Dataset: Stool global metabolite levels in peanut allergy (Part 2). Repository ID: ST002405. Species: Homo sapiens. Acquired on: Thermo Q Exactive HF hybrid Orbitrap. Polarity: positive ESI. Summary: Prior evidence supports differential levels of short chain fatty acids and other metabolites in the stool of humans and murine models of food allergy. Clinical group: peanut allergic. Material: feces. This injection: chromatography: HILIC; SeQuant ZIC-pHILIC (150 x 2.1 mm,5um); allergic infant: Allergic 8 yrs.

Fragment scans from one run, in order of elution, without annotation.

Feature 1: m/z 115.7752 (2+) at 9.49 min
DOMINANT, over 60%	70.0659

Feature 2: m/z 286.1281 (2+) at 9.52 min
DOMINANT, over 60%	286.1286
MINOR, 5 to 25%	268.1182	122.0603	55.0551	238.1073
TRACE, up to 5%	222.1127	101.0603	168.0655	109.0526	59.0501	138.0552	250.1074	72.0817	70.0660	110.0605	150.0552	83.0498	186.0763	84.0815	94.0662

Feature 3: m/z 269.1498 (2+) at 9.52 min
DOMINANT, over 60%	269.1497
MINOR, 5 to 25%	69.0456	55.0551	169.0973
TRACE, up to 5%	59.0500	101.0602	83.0499

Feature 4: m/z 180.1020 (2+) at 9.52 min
DOMINANT, over 60%	180.1020	80.0502
MAJOR, 25 to 60%	101.0602
MINOR, 5 to 25%	55.0551	83.0498	59.0500

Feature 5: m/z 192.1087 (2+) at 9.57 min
DOMINANT, over 60%	145.0997	174.0850
MAJOR, 25 to 60%	98.0782	130.0677
MINOR, 5 to 25%	127.0761	101.0698	192.1080	156.0744
TRACE, up to 5%	146.0811

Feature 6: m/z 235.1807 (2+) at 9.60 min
DOMINANT, over 60%	86.0971
MAJOR, 25 to 60%	235.1806
MINOR, 5 to 25%	58.0660

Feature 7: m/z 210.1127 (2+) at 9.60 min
DOMINANT, over 60%	210.1125	110.0605
MAJOR, 25 to 60%	101.0603
MINOR, 5 to 25%	55.0551	59.0501	92.0501	87.0447	124.0394
TRACE, up to 5%	83.0497	65.0397	80.0502

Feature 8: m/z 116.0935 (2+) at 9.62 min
DOMINANT, over 60%	70.0659

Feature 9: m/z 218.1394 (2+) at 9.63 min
DOMINANT, over 60%	218.1387
MINOR, 5 to 25%	55.0551	172.0969
TRACE, up to 5%	82.0656	172.1333	200.1274	100.0763	154.1230	101.0601	118.0869	83.0498	59.0499	153.5423	56.0503	128.0711	90.0551	84.0454	200.1061	84.0815	126.0914	131.6351	78.7280

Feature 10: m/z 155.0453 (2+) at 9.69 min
DOMINANT, over 60%	138.0187
MAJOR, 25 to 60%	137.0347
MINOR, 5 to 25%	119.0243	94.0294
TRACE, up to 5%	155.0451

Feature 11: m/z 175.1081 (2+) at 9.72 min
DOMINANT, over 60%	158.0813
MAJOR, 25 to 60%	101.0715	112.0761
MINOR, 5 to 25%	157.0973	82.0658	139.0867	175.1082	57.0344	56.0504
TRACE, up to 5%	83.0864	119.0820	73.0769	102.0556

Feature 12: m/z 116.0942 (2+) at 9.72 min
DOMINANT, over 60%	70.0659

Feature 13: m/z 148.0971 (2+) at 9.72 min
DOMINANT, over 60%	148.0970
MAJOR, 25 to 60%	102.0919	88.0765	55.0551	70.0661	76.0400	130.0868
MINOR, 5 to 25%	84.0813	73.0656	112.0764	74.0064	120.0122	78.6971	153.7085	96.2210	78.7243	75.3838	131.7693	82.2339	72.2752	153.6954	86.0149

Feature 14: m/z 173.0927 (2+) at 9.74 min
DOMINANT, over 60%	70.0659	173.0922	116.0709
MINOR, 5 to 25%	156.0655	86.0975	127.0870
TRACE, up to 5%	132.1015	82.0658	84.0451

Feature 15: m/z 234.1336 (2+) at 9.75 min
DOMINANT, over 60%	234.1337	216.1232
MAJOR, 25 to 60%	217.1191
MINOR, 5 to 25%	81.0342	55.0551	112.0761	70.0659	144.9932	84.0812	199.1076	216.0859	101.0603	174.1130	116.0711
TRACE, up to 5%	98.0605	59.0502	188.0916	171.1136	56.0505	134.0814	198.1133

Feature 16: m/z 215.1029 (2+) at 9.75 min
DOMINANT, over 60%	215.1029
MAJOR, 25 to 60%	95.0610
MINOR, 5 to 25%	197.0922	141.0660	169.0974	69.0343
TRACE, up to 5%	68.0503	151.0866	130.0501	84.0450	83.0612	125.0709

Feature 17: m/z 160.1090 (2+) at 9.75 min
DOMINANT, over 60%	101.0602	60.0816	55.0551
MINOR, 5 to 25%	83.0499	59.0500	142.0860
TRACE, up to 5%	124.0758	58.0664	79.0550

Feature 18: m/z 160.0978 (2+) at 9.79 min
DOMINANT, over 60%	101.0602	60.0816	55.0551
MINOR, 5 to 25%	83.0498	59.0500	160.0970	58.0659

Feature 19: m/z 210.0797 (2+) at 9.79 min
DOMINANT, over 60%	110.0605	179.0373
MAJOR, 25 to 60%	101.0602	210.0788
MINOR, 5 to 25%	55.0551	107.0166	57.0344	89.0062	59.0500	92.0501	83.0498
TRACE, up to 5%	61.0114	65.0393	75.0449	134.0271	58.9960	164.0733	102.0554

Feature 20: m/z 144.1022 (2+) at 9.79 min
DOMINANT, over 60%	144.1020
MAJOR, 25 to 60%	81.0706	127.0755
MINOR, 5 to 25%	109.0651	79.0549
TRACE, up to 5%	126.0914	98.0605	91.0549	85.2259	67.0551	107.8743	64.4153	55.0189	81.5620	85.2201	132.1142	70.6944	85.1934	132.1041	108.5241	71.6680	77.9831

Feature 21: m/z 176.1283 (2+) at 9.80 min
DOMINANT, over 60%	176.1282
MINOR, 5 to 25%	140.1071	159.0848	112.0761	130.0866	158.1178	55.0551	101.0603	58.0660	87.0446	158.0816	76.0765	112.1125
TRACE, up to 5%	102.0753	101.0715	84.0815	158.1005	70.0660	113.0794	116.0708	59.0502	90.0555

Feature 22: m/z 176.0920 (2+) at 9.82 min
DOMINANT, over 60%	176.0921
MAJOR, 25 to 60%	140.1071	112.0761	130.0863	159.0850	55.0551	87.0446	158.1176	101.0602
MINOR, 5 to 25%	58.0660	112.1125	76.0764	158.0812	59.0499	102.0750	84.0815	70.0657	83.0498	113.0797	90.0557	101.0715	69.0343

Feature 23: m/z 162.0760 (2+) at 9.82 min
DOMINANT, over 60%	60.0816	103.0394
MAJOR, 25 to 60%	116.0709	85.0291	70.0659	103.0645	102.0918	55.0551
MINOR, 5 to 25%	162.0775	102.0555	58.0660	102.0636	57.0343	56.0584	98.0606	61.0850	144.0659	56.0504
TRACE, up to 5%	59.0741

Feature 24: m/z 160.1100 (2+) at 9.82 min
DOMINANT, over 60%	101.0602	60.0816	55.0551
MINOR, 5 to 25%	83.0498	59.0499	58.0661

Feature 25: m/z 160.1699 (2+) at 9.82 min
DOMINANT, over 60%	101.0602	60.0816	55.0551
MINOR, 5 to 25%	59.0500	83.0498
TRACE, up to 5%	58.0663

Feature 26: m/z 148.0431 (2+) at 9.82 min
DOMINANT, over 60%	148.0427	74.0067	120.0117
MAJOR, 25 to 60%	102.0919
MINOR, 5 to 25%	84.0815	89.0487	130.0867	102.0013	71.0498	60.0816	55.0551	73.0655	76.0401	88.0762	88.0221	70.0658	112.0760	88.0480
TRACE, up to 5%	61.0847	78.9345	88.0398	86.2803

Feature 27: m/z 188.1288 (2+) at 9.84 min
DOMINANT, over 60%	188.1283
MINOR, 5 to 25%	55.0551	70.0660
TRACE, up to 5%	170.1182	101.0602	88.0764	142.0865	59.0500	126.0911	154.4442	86.1800	78.9176	82.4617	77.9336	90.2456	86.1942	78.9124	68.0505	86.4038	58.9300	170.0812	154.4287

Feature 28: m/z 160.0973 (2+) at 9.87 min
DOMINANT, over 60%	101.0602	60.0817	55.0551
MINOR, 5 to 25%	59.0500	83.0499	58.0659

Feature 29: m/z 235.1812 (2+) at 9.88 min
DOMINANT, over 60%	86.0971
MAJOR, 25 to 60%	235.1807
TRACE, up to 5%	58.0660

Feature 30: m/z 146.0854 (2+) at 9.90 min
DOMINANT, over 60%	87.0447
MAJOR, 25 to 60%	60.0817

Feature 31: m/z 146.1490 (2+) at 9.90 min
DOMINANT, over 60%	87.0447
MAJOR, 25 to 60%	60.0816

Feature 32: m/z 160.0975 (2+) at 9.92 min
DOMINANT, over 60%	101.0602	60.0816	55.0551
MINOR, 5 to 25%	59.0500	83.0498
TRACE, up to 5%	58.0660

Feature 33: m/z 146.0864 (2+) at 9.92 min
DOMINANT, over 60%	87.0447
MAJOR, 25 to 60%	60.0817

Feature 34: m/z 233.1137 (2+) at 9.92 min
DOMINANT, over 60%	233.1133
MINOR, 5 to 25%	215.1028	95.0610	108.0687	137.0710	197.0925
TRACE, up to 5%	179.0815	122.0842	123.0554	68.0502	150.0792	124.0634	151.0869	121.0762	155.0816	167.0816	61.0292	82.0655	109.0769	80.0502	96.0689	54.0349

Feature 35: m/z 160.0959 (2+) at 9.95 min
DOMINANT, over 60%	101.0602	60.0816	55.0551
MINOR, 5 to 25%	59.0500	83.0499	58.0659

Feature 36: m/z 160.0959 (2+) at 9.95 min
DOMINANT, over 60%	101.0602	60.0817	55.0551
MINOR, 5 to 25%	83.0499	59.0500	58.0660

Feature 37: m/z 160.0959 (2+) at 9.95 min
DOMINANT, over 60%	101.0602	60.0817	55.0551
MINOR, 5 to 25%	83.0498	59.0500	58.0659

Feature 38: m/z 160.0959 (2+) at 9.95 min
DOMINANT, over 60%	101.0602	60.0817	55.0551
MINOR, 5 to 25%	83.0498	59.0500
TRACE, up to 5%	58.0658

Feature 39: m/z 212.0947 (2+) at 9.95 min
DOMINANT, over 60%	212.0952
MINOR, 5 to 25%	181.0320
TRACE, up to 5%	58.0660	72.0816	90.0921	123.0115	109.0123	59.0500	88.0763	91.0022	57.0343	168.0691	75.0449

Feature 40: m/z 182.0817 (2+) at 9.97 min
DOMINANT, over 60%	136.0758	165.0549
MAJOR, 25 to 60%	91.0549	123.0443
MINOR, 5 to 25%	119.0495	95.0497	182.0805	147.0443
TRACE, up to 5%	107.0498

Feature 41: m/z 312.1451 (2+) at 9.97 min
DOMINANT, over 60%	312.1440	118.0865
MAJOR, 25 to 60%	195.0653
MINOR, 5 to 25%	101.0602	120.0572	121.0650	91.0549	55.0551	100.0764
TRACE, up to 5%	56.0503	92.0629	93.0704	103.0547	177.0546	149.0599	79.0549	83.0498

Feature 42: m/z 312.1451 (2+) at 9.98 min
DOMINANT, over 60%	312.1439	118.0866
MAJOR, 25 to 60%	195.0653
MINOR, 5 to 25%	101.0603	120.0572	121.0650	55.0551	91.0549	56.0504	100.0763
TRACE, up to 5%	93.0707	92.0626	103.0547	149.0598	79.0549	177.0551	131.0492

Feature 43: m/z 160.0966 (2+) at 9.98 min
DOMINANT, over 60%	55.0551	60.0816	101.0602
MAJOR, 25 to 60%	59.0500
MINOR, 5 to 25%	83.0499	58.0661

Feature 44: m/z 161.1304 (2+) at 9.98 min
DOMINANT, over 60%	102.0636	60.0816	56.0585	55.0551	101.0602
MAJOR, 25 to 60%	61.0850	84.0531
MINOR, 5 to 25%	59.0501	83.0498	60.0534
TRACE, up to 5%	75.5512

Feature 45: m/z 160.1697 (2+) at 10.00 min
DOMINANT, over 60%	101.0602	60.0817	55.0551
MINOR, 5 to 25%	83.0499	59.0500
TRACE, up to 5%	58.0663

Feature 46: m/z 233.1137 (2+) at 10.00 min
DOMINANT, over 60%	233.1132
MINOR, 5 to 25%	95.0609	215.1026	108.0686	137.0709	197.0923	122.0841
TRACE, up to 5%	179.0814	123.0553	150.0789	68.0502	155.0816	61.0293	167.0815	151.0867	121.0762	124.0634	153.0661	96.0684	109.0762	82.0659	82.0533

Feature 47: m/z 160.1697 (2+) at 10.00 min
DOMINANT, over 60%	101.0602	60.0816	55.0551
MINOR, 5 to 25%	83.0498	59.0500
TRACE, up to 5%	58.0664

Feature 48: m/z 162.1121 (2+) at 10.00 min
DOMINANT, over 60%	162.1131
MAJOR, 25 to 60%	60.0816	116.0709
MINOR, 5 to 25%	102.0556	98.0606	103.0644	55.0551	56.0503	103.0395	102.0637	56.0584	85.0291	61.0850	144.0656
TRACE, up to 5%	102.0915	74.0607	70.0659	59.0500	58.0659	101.0600	57.0618	83.0499

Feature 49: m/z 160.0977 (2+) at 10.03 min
DOMINANT, over 60%	101.0602	60.0816	55.0551
MINOR, 5 to 25%	83.0498	59.0500	58.0661

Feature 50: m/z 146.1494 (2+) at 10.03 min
DOMINANT, over 60%	87.0447
MAJOR, 25 to 60%	60.0816

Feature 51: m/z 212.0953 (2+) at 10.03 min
DOMINANT, over 60%	212.0952
MINOR, 5 to 25%	181.0316	58.0660
TRACE, up to 5%	72.0815	123.0114	90.0920	88.0765	168.0691	109.0122	57.0343	59.0500

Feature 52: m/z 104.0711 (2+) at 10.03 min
DOMINANT, over 60%	58.0660
TRACE, up to 5%	104.0711

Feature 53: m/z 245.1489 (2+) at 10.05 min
DOMINANT, over 60%	245.1499
MINOR, 5 to 25%	100.0762	55.0552	118.0867
TRACE, up to 5%	56.0504	101.0603	59.0499	82.0659	145.0977	227.1035	83.0499

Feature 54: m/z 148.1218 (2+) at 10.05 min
DOMINANT, over 60%	148.1227
MAJOR, 25 to 60%	74.0067	89.0488	120.0116
MINOR, 5 to 25%	60.0816	88.0481	88.0763	102.0918	102.0014	61.0849
TRACE, up to 5%	130.0864	88.0222	84.0813	87.0446	71.0501	112.0764	85.5113	62.0881	81.7481	85.5057	74.9523	94.0659

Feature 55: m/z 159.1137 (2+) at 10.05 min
DOMINANT, over 60%	58.0660	102.0555
MAJOR, 25 to 60%	159.1128
MINOR, 5 to 25%	100.0763	84.0451	101.0601	55.0551
TRACE, up to 5%	72.0815	88.0399	59.0612	141.1022	56.0502

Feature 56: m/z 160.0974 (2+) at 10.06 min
DOMINANT, over 60%	55.0551	101.0603	60.0817
MAJOR, 25 to 60%	59.0500
MINOR, 5 to 25%	83.0499
TRACE, up to 5%	58.0662

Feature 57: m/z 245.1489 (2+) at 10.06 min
DOMINANT, over 60%	245.1498
MINOR, 5 to 25%	100.0762	55.0551
TRACE, up to 5%	118.0865	56.0503	101.0603	59.0501	83.0500	145.0975	82.0658

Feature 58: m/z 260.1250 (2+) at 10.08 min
DOMINANT, over 60%	260.1243
MINOR, 5 to 25%	87.0448	86.0607	146.0925
TRACE, up to 5%	84.0815	200.1036	242.1148	178.1223	111.0557	69.0344	182.0925	114.0665	60.0565	132.0773	55.0552	122.0606	214.1068	104.0711	225.1126	132.0670

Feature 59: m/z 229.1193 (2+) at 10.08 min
DOMINANT, over 60%	229.1184
MINOR, 5 to 25%	83.0611	55.0551	183.1130	70.0660	87.0447
TRACE, up to 5%	211.1085	84.0451	112.0875	82.0658	165.1024	101.0600	56.0504	59.0500	78.7115	129.0664	75.3985	104.1058	72.2274	78.6150	78.6833

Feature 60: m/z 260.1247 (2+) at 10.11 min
DOMINANT, over 60%	260.1243
MINOR, 5 to 25%	86.0607	87.0447	146.0925
TRACE, up to 5%	200.1032	84.0815	242.1143	111.0560	69.0345	60.0565	132.0772	104.0711	55.0553	83.0612	178.1231	182.0933	214.1087	114.0668	128.0823	212.1033	113.0717	132.0657

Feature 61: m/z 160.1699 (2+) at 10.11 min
DOMINANT, over 60%	101.0602	60.0817	55.0551
MINOR, 5 to 25%	83.0499	59.0500
TRACE, up to 5%	58.0662

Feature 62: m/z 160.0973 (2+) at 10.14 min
DOMINANT, over 60%	101.0602	60.0816	55.0551
MINOR, 5 to 25%	59.0500	83.0499
TRACE, up to 5%	58.0664

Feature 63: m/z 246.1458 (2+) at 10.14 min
DOMINANT, over 60%	246.1451
MAJOR, 25 to 60%	132.0769	90.0555	186.0874
MINOR, 5 to 25%	228.0979	87.0559	71.0612	55.0552	140.0819	184.0714	87.0453	101.0601	86.0606	100.0764
TRACE, up to 5%	182.1179	56.0504	210.1131	152.0818	118.0864	126.0662	82.0657
